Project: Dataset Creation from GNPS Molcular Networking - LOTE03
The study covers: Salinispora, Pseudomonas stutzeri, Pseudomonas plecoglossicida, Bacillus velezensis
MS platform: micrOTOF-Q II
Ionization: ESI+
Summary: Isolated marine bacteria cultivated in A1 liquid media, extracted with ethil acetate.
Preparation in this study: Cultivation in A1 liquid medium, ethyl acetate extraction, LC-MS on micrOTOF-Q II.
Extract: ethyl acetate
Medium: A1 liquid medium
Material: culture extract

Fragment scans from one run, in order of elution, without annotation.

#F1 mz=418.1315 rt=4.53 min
400.1301	999
416.2265	739
334.0895	633
382.1127	440
264.1073	308
110.0534	171
277.1251	171
109.0634	169
303.0905	166
335.0761	164
383.1030	161
137.0143	144
154.0889	111
250.0780	108
265.1143	108
386.1461	104
122.0443	99
149.0206	96
106.0661	94
260.0518	94
401.1261	94
264.1878	89
324.0411	89
108.0847	84
388.0782	84
107.0765	82
267.1289	82
304.1883	82

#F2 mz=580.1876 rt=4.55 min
400.1221	999
401.1420	504
382.1051	307
334.1070	221
562.1965	182
402.1448	149
426.1772	125
563.1699	116
304.9817	109
564.1676	107
267.1199	101
98.0588	96
112.0317	94
309.0918	88
392.0967	88
408.0453	88
481.0941	86
271.9948	83
109.0037	77
284.0629	77
387.1829	77
289.1200	75
412.0608	75
264.0872	74
306.0750	74
367.0552	74
390.0661	74
289.2290	72

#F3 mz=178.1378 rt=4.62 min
133.0650	999
108.0820	783
104.0429	550
107.0634	511
93.0526	449
105.0521	361
106.0679	357
94.0554	304
97.0613	295
118.0764	264
120.0404	224
131.0567	216
101.0475	211
103.0625	211
115.0469	198
117.0599	194
161.0901	180
89.0299	176
91.0497	176
92.9952	167
121.0721	163
112.0668	158
110.9895	150
123.0778	150
102.0366	145
95.0554	141
119.0489	132
160.0738	128

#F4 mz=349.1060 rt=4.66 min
303.1010	999
287.0928	701
268.0307	539
277.1151	517
124.0359	482
96.0444	404
116.0468	404
330.1281	354
331.0835	326
347.0711	326
263.1212	312
271.0792	305
312.0327	305
275.1616	298
300.0647	298
346.9699	298
112.0692	290
333.2484	290
110.0877	269
326.9537	269
296.8427	262
135.0902	255
119.0936	248
123.0870	241
272.0730	241
278.1911	241
160.0718	227
289.0677	227

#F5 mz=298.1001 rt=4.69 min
279.1497	999
136.0680	962
105.0659	823
269.1435	583
123.0798	564
92.0478	546
119.0747	425
282.1031	379
281.1356	361
264.0630	333
108.0786	324
112.0662	287
283.0977	287
296.1402	250
212.0583	231
177.0429	120
102.0063	111
122.1616	111
94.9729	83
137.0476	46

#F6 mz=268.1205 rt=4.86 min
268.1179	999
91.0481	333
150.0473	282
124.0723	270
120.0388	202
127.0314	173
117.0501	152
97.0359	148
95.0815	114
142.0750	114
126.0529	110
266.1157	89
113.0323	51

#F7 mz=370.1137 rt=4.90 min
326.0555	999
291.1373	491
271.1178	433
110.0818	425
101.0567	400
135.0348	358
141.1001	350
336.0937	341
344.1004	341
275.2381	333
111.0422	325
368.1691	308
110.0526	291
333.2414	283
308.9769	275
313.0674	275
100.0743	266
329.0321	258
281.0698	241
337.1304	241
340.2118	241
352.0282	241
314.2852	225
318.0859	225
334.1302	225
112.0136	216
279.1088	216
307.0547	208

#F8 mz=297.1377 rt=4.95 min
122.0682	999
123.0711	510
269.1351	220
271.1284	213
278.1294	213
154.0557	199
130.0792	179
279.1450	175
105.0655	172
196.0298	155
295.1475	152
128.0370	149
138.1328	145
120.0754	138
124.0807	138
104.0657	132
131.0666	128
121.0643	118
91.0498	115
113.0166	108
128.1070	108
265.0378	101
100.0708	98
117.0465	88
97.1213	68
96.9889	61
284.1865	51
66.0759	47

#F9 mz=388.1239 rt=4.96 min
334.0872	999
101.0599	791
370.0997	541
352.1051	449
109.0336	379
137.0221	305
386.1890	273
388.1252	273
111.0351	250
144.0701	231
349.0585	227
138.0224	222
369.0766	204
298.0764	199
112.0423	194
340.0692	180
346.1188	180
108.0589	176
311.9399	176
129.0529	171
124.0947	162
335.0828	162
291.2404	157
324.0985	157
327.1677	153
91.0415	148
273.1466	148
324.1960	148

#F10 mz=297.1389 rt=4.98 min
297.1355	999
122.0639	208
279.1299	179
271.1287	102
269.1530	95
295.0830	48
125.0831	42
123.1192	40
137.0765	39
110.0628	36
263.0952	36
150.0849	35
104.0653	34
162.0603	30
109.0980	29
121.0817	28
281.0819	27
94.0626	26
100.0708	24
123.0731	24
278.1067	21
124.0791	18
273.3120	18
111.0280	13
138.9830	12
270.1419	11
295.1945	11
278.7617	9

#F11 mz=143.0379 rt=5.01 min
113.0275	999
112.0192	525
126.0337	344
99.0177	267

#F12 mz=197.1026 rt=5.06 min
98.0532	999
98.9914	273
121.0955	252
104.0448	247
136.0656	237
149.0458	232
115.0452	227
135.0688	227
109.0755	216
123.0844	211
134.0752	211
181.0764	206
124.1075	201
151.0842	201
106.0550	190
124.0167	190
101.0048	170
107.0901	160
100.0662	124
112.0256	113
148.0781	88
98.9441	82
97.8596	36
93.0403	31
